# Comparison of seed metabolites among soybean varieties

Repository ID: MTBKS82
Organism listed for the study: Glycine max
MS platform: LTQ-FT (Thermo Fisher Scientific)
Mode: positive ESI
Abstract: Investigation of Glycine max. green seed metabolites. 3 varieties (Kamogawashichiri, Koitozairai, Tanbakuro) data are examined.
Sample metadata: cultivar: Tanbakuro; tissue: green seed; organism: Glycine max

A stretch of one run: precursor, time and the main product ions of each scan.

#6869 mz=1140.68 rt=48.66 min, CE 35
data <- data.frame(mzs = c(1010.58, 1081.59, 1082.67, 1083.75, 1084.75, 1121.68, 1122.68, 1123.66),
  intensities = c(4, 100, 58, 24, 5, 35, 21, 9))

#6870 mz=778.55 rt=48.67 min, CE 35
data <- data.frame(mzs = c(285.02, 308.10, 357.26, 375.98, 500.52, 518.46, 575.41, 595.48, 624.74, 636.52, 637.43, 649.66, 697.51, 707.00),
  intensities = c(24, 26, 24, 30, 100, 54, 32, 46, 31, 32, 24, 37, 29, 25))

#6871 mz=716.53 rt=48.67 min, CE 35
data <- data.frame(mzs = c(573.42, 574.73, 575.56, 576.54),
  intensities = c(9, 7, 100, 38))

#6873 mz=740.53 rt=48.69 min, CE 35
data <- data.frame(mzs = c(599.47, 600.59),
  intensities = c(100, 31))

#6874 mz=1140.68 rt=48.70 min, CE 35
data <- data.frame(mzs = c(1010.58, 1053.57, 1081.66, 1082.70, 1083.70, 1084.74, 1121.59, 1122.66, 1123.67),
  intensities = c(5, 4, 100, 57, 22, 4, 36, 24, 10))

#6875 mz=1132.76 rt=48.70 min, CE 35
data <- data.frame(mzs = c(1043.45, 1101.44),
  intensities = c(4, 100))

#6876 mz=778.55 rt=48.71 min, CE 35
data <- data.frame(mzs = c(333.33, 375.88, 421.24, 441.31, 485.63, 500.31, 505.13, 573.52, 631.44, 698.66, 726.42, 742.53, 760.45, 761.56),
  intensities = c(30, 30, 27, 43, 27, 31, 56, 100, 53, 26, 50, 37, 49, 55))

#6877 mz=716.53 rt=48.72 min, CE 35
data <- data.frame(mzs = c(573.47, 574.58, 575.49, 576.58),
  intensities = c(8, 6, 100, 33))

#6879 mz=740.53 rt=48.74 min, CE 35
data <- data.frame(mzs = c(599.50, 600.52),
  intensities = c(100, 38))

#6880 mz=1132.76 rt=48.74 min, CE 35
data <- data.frame(mzs = c(1043.58, 1101.43),
  intensities = c(4, 100))

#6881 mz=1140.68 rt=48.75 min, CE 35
data <- data.frame(mzs = c(1081.67, 1082.70, 1083.67, 1084.64, 1121.69, 1122.70, 1123.66),
  intensities = c(100, 55, 24, 6, 39, 21, 8))

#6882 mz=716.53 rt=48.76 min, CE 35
data <- data.frame(mzs = c(573.49, 575.46, 576.54, 697.23),
  intensities = c(7, 100, 34, 4))

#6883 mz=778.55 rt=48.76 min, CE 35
data <- data.frame(mzs = c(518.68, 519.45, 549.18, 573.16, 574.25, 664.68, 665.38, 666.64, 667.76, 693.56, 701.63, 727.34, 759.88, 761.43),
  intensities = c(63, 40, 59, 62, 58, 55, 64, 52, 52, 100, 47, 65, 72, 76))

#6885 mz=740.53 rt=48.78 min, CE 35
data <- data.frame(mzs = c(599.50, 600.56),
  intensities = c(100, 35))

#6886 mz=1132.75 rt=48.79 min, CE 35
data <- data.frame(mzs = c(1101.42),
  intensities = c(100))

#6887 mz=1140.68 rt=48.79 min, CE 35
data <- data.frame(mzs = c(1053.61, 1081.02, 1081.64, 1082.69, 1083.71, 1084.71, 1121.66, 1122.65, 1123.70),
  intensities = c(5, 6, 100, 58, 19, 8, 38, 23, 10))

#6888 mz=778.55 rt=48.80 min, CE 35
data <- data.frame(mzs = c(402.89, 441.56, 500.35, 518.46, 541.42, 547.99, 588.71, 648.56, 698.67, 723.47, 741.42, 758.60, 759.57, 760.79),
  intensities = c(60, 49, 99, 42, 48, 84, 46, 68, 49, 47, 43, 86, 67, 100))

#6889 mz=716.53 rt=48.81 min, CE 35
data <- data.frame(mzs = c(573.47, 574.75, 575.53, 576.57),
  intensities = c(6, 7, 100, 38))

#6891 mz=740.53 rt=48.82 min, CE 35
data <- data.frame(mzs = c(597.43, 599.47, 600.52),
  intensities = c(4, 100, 37))

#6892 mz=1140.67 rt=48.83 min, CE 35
data <- data.frame(mzs = c(1010.60, 1081.63, 1082.70, 1083.66, 1084.74, 1121.69, 1122.67, 1123.69),
  intensities = c(5, 100, 56, 21, 6, 36, 19, 6))

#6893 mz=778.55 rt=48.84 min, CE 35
data <- data.frame(mzs = c(342.24, 417.50, 504.19, 518.51, 533.63, 574.59, 587.95, 595.51, 665.84, 729.50, 758.91, 759.83, 760.57, 761.73),
  intensities = c(34, 37, 34, 41, 100, 45, 41, 42, 54, 37, 45, 91, 52, 50))

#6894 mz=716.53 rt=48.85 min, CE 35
data <- data.frame(mzs = c(573.42, 575.47, 576.48),
  intensities = c(6, 100, 35))

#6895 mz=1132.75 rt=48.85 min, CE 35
data <- data.frame(mzs = c(1101.47),
  intensities = c(100))

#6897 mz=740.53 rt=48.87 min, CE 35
data <- data.frame(mzs = c(599.44, 600.57),
  intensities = c(100, 31))

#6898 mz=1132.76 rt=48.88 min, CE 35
data <- data.frame(mzs = c(1043.35, 1101.47),
  intensities = c(4, 100))

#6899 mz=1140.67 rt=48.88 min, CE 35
data <- data.frame(mzs = c(1010.53, 1081.63, 1082.65, 1083.64, 1084.78, 1121.66, 1122.68, 1123.81),
  intensities = c(4, 100, 59, 23, 6, 39, 24, 10))

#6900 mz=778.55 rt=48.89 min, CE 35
data <- data.frame(mzs = c(370.88, 491.41, 509.50, 518.47, 519.60, 525.49, 575.69, 587.49, 617.66, 665.70, 702.80, 728.24, 759.53, 761.38),
  intensities = c(31, 32, 30, 49, 33, 42, 42, 43, 54, 100, 58, 43, 43, 32))

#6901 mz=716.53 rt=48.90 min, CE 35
data <- data.frame(mzs = c(573.52, 575.47, 576.46),
  intensities = c(7, 100, 37))

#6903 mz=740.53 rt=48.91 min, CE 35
data <- data.frame(mzs = c(597.49, 599.47, 600.47),
  intensities = c(4, 100, 33))

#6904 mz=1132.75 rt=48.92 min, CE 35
data <- data.frame(mzs = c(1043.43, 1101.48),
  intensities = c(5, 100))

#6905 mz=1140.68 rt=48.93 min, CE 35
data <- data.frame(mzs = c(1010.67, 1081.65, 1082.67, 1083.62, 1084.71, 1121.69, 1122.75, 1123.70),
  intensities = c(5, 100, 55, 21, 6, 39, 19, 9))

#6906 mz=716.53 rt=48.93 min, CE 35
data <- data.frame(mzs = c(573.49, 574.95, 575.57, 576.60),
  intensities = c(5, 11, 100, 43))

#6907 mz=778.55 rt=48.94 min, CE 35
data <- data.frame(mzs = c(289.32, 500.48, 518.64, 573.43, 576.41, 589.73, 596.48, 665.36, 675.98, 732.49, 736.26, 745.19, 759.32, 760.99),
  intensities = c(30, 35, 50, 89, 39, 30, 36, 100, 34, 33, 33, 39, 35, 28))

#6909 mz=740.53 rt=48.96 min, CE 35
data <- data.frame(mzs = c(599.51, 600.51),
  intensities = c(100, 31))

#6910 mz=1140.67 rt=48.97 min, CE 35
data <- data.frame(mzs = c(1081.69, 1082.72, 1083.68, 1084.71, 1121.66, 1122.69, 1123.79),
  intensities = c(100, 58, 25, 7, 39, 24, 9))

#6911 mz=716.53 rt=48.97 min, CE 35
data <- data.frame(mzs = c(573.54, 575.48, 576.61),
  intensities = c(7, 100, 28))

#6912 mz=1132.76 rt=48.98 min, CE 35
data <- data.frame(mzs = c(1101.43),
  intensities = c(100))

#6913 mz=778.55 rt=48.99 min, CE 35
data <- data.frame(mzs = c(279.22, 387.25, 485.53, 500.46, 553.61, 573.56, 575.63, 600.42, 665.59, 679.73, 711.52, 713.66, 727.74, 761.52),
  intensities = c(34, 51, 35, 53, 74, 39, 44, 34, 54, 100, 60, 36, 42, 45))

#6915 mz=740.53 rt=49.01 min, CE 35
data <- data.frame(mzs = c(599.50, 600.49),
  intensities = c(100, 34))

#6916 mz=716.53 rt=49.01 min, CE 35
data <- data.frame(mzs = c(573.49, 575.50, 576.50),
  intensities = c(5, 100, 34))

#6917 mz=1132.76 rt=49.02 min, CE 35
data <- data.frame(mzs = c(1043.41, 1101.47, 1102.42),
  intensities = c(5, 100, 5))

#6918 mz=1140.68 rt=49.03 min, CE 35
data <- data.frame(mzs = c(1010.51, 1081.63, 1082.64, 1083.66, 1084.73, 1121.63, 1122.66, 1123.64),
  intensities = c(4, 100, 64, 24, 7, 37, 22, 10))

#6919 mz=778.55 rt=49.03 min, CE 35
data <- data.frame(mzs = c(455.35, 501.44, 548.76, 573.55, 606.68, 616.52, 678.22, 679.22, 693.26, 729.73, 743.19, 746.35, 759.56, 761.66),
  intensities = c(28, 46, 40, 33, 22, 43, 54, 25, 20, 22, 27, 36, 41, 100))

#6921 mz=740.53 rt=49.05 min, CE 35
data <- data.frame(mzs = c(597.51, 599.48, 600.58),
  intensities = c(5, 100, 27))

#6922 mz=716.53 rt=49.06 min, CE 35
data <- data.frame(mzs = c(573.50, 575.47, 576.51),
  intensities = c(6, 100, 36))

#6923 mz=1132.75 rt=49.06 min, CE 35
data <- data.frame(mzs = c(1043.38, 1101.48),
  intensities = c(4, 100))

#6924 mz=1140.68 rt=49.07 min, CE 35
data <- data.frame(mzs = c(1010.47, 1053.66, 1081.67, 1082.67, 1083.67, 1084.59, 1121.72, 1122.77, 1123.73),
  intensities = c(5, 5, 100, 62, 21, 6, 38, 27, 6))

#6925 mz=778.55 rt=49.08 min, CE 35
data <- data.frame(mzs = c(417.46, 517.33, 548.05, 573.66, 575.55, 595.51, 615.51, 665.56, 729.68, 736.42, 746.16, 758.05, 759.11, 760.71),
  intensities = c(52, 51, 63, 48, 100, 51, 68, 60, 53, 77, 60, 60, 52, 84))

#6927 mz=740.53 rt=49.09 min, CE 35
data <- data.frame(mzs = c(599.46, 600.60),
  intensities = c(100, 30))

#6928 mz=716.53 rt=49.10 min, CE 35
data <- data.frame(mzs = c(573.50, 575.50, 576.63),
  intensities = c(6, 100, 38))

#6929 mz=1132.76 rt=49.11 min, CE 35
data <- data.frame(mzs = c(1101.48),
  intensities = c(100))

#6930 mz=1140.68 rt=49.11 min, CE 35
data <- data.frame(mzs = c(1010.57, 1081.60, 1082.65, 1083.65, 1084.62, 1121.68, 1122.67, 1123.65),
  intensities = c(5, 100, 51, 21, 6, 33, 21, 8))

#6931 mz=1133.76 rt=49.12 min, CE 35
data <- data.frame(mzs = c(1101.50, 1102.47),
  intensities = c(100, 48))

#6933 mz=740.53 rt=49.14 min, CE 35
data <- data.frame(mzs = c(597.49, 599.46, 600.47),
  intensities = c(6, 100, 33))

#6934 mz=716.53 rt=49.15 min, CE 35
data <- data.frame(mzs = c(573.47, 575.50, 576.61),
  intensities = c(7, 100, 32))

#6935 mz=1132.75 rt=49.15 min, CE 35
data <- data.frame(mzs = c(1043.46, 1101.46),
  intensities = c(5, 100))

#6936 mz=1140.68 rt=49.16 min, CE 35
data <- data.frame(mzs = c(1053.68, 1081.65, 1082.65, 1083.66, 1084.68, 1121.73, 1122.70, 1123.66),
  intensities = c(4, 100, 54, 24, 5, 39, 21, 10))

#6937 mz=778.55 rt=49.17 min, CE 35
data <- data.frame(mzs = c(548.43, 549.18, 573.76, 619.44, 665.46, 666.80, 667.80, 698.51, 700.54, 711.56, 727.35, 759.78, 760.56, 761.35),
  intensities = c(40, 71, 32, 35, 100, 27, 48, 32, 36, 40, 44, 30, 34, 27))

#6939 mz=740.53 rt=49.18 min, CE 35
data <- data.frame(mzs = c(599.43, 600.49),
  intensities = c(100, 32))

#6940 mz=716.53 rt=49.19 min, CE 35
data <- data.frame(mzs = c(573.49, 575.49, 576.59),
  intensities = c(7, 100, 37))

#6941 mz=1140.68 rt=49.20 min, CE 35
data <- data.frame(mzs = c(1010.56, 1053.66, 1081.63, 1082.68, 1083.71, 1084.82, 1121.63, 1122.69, 1123.68),
  intensities = c(5, 5, 100, 57, 21, 6, 40, 23, 8))

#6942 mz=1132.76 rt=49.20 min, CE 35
data <- data.frame(mzs = c(1043.53, 1101.46),
  intensities = c(4, 100))

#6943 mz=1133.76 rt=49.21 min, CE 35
data <- data.frame(mzs = c(1101.46, 1102.44),
  intensities = c(100, 49))

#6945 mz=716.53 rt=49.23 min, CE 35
data <- data.frame(mzs = c(573.46, 575.45, 576.52),
  intensities = c(6, 100, 30))

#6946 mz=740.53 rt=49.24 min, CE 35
data <- data.frame(mzs = c(597.51, 599.51, 600.50),
  intensities = c(6, 100, 29))

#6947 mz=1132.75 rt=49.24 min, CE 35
data <- data.frame(mzs = c(1101.44),
  intensities = c(100))

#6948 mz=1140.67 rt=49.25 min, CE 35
data <- data.frame(mzs = c(1010.56, 1081.66, 1082.70, 1083.65, 1084.62, 1121.67, 1122.69, 1123.73),
  intensities = c(5, 100, 58, 24, 7, 35, 25, 12))

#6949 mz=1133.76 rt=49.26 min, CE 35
data <- data.frame(mzs = c(1101.49, 1102.49),
  intensities = c(100, 50))

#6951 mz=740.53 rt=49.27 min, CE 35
data <- data.frame(mzs = c(597.43, 599.46, 600.56),
  intensities = c(4, 100, 34))

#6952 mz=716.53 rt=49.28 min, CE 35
data <- data.frame(mzs = c(573.42, 575.51, 576.61),
  intensities = c(7, 100, 34))

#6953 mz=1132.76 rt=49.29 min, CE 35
data <- data.frame(mzs = c(665.37, 1043.36, 1101.47),
  intensities = c(4, 5, 100))

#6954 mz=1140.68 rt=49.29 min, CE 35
data <- data.frame(mzs = c(1010.47, 1081.64, 1082.67, 1083.67, 1084.65, 1121.69, 1122.71, 1123.72),
  intensities = c(5, 100, 61, 23, 5, 38, 26, 10))

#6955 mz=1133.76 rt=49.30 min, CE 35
data <- data.frame(mzs = c(1100.87, 1101.50, 1102.49),
  intensities = c(7, 100, 48))

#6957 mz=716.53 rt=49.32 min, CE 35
data <- data.frame(mzs = c(573.59, 575.50, 576.57),
  intensities = c(5, 100, 37))

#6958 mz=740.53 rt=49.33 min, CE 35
data <- data.frame(mzs = c(597.52, 599.52, 600.55),
  intensities = c(4, 100, 33))

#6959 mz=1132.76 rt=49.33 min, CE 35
data <- data.frame(mzs = c(1043.47, 1101.47),
  intensities = c(4, 100))

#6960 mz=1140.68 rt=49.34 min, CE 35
data <- data.frame(mzs = c(1081.61, 1082.64, 1083.62, 1084.70, 1121.69, 1122.66, 1123.69),
  intensities = c(100, 57, 22, 6, 34, 20, 10))

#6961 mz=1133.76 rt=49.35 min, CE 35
data <- data.frame(mzs = c(1101.43, 1102.47),
  intensities = c(100, 45))

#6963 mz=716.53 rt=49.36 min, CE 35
data <- data.frame(mzs = c(573.49, 575.53, 576.52),
  intensities = c(6, 100, 36))

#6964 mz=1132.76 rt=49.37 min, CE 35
data <- data.frame(mzs = c(1101.44),
  intensities = c(100))

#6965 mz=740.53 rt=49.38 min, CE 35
data <- data.frame(mzs = c(597.48, 599.43, 600.49),
  intensities = c(7, 100, 29))

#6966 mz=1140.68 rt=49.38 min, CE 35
data <- data.frame(mzs = c(1081.66, 1082.67, 1083.67, 1084.60, 1121.64, 1122.64, 1123.67),
  intensities = c(100, 61, 24, 7, 38, 22, 9))

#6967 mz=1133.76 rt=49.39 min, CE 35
data <- data.frame(mzs = c(1101.50, 1102.61),
  intensities = c(100, 49))

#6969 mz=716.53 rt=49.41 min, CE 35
data <- data.frame(mzs = c(573.48, 575.46, 576.49),
  intensities = c(5, 100, 38))

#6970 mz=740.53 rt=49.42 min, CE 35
data <- data.frame(mzs = c(597.51, 599.49, 600.56),
  intensities = c(6, 100, 38))

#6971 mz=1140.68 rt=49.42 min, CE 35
data <- data.frame(mzs = c(1010.67, 1081.64, 1082.69, 1083.68, 1084.64, 1121.67, 1122.73, 1123.72),
  intensities = c(5, 100, 52, 20, 7, 33, 22, 9))

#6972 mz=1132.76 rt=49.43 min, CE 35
data <- data.frame(mzs = c(1043.47, 1101.49),
  intensities = c(5, 100))

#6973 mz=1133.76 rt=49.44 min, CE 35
data <- data.frame(mzs = c(1101.49, 1102.48),
  intensities = c(100, 55))

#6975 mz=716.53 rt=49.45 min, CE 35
data <- data.frame(mzs = c(573.52, 575.49, 576.52),
  intensities = c(6, 100, 37))

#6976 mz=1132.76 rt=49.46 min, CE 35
data <- data.frame(mzs = c(1043.52, 1101.45),
  intensities = c(6, 100))

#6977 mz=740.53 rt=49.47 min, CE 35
data <- data.frame(mzs = c(597.52, 598.84, 599.51, 600.58),
  intensities = c(6, 10, 100, 33))
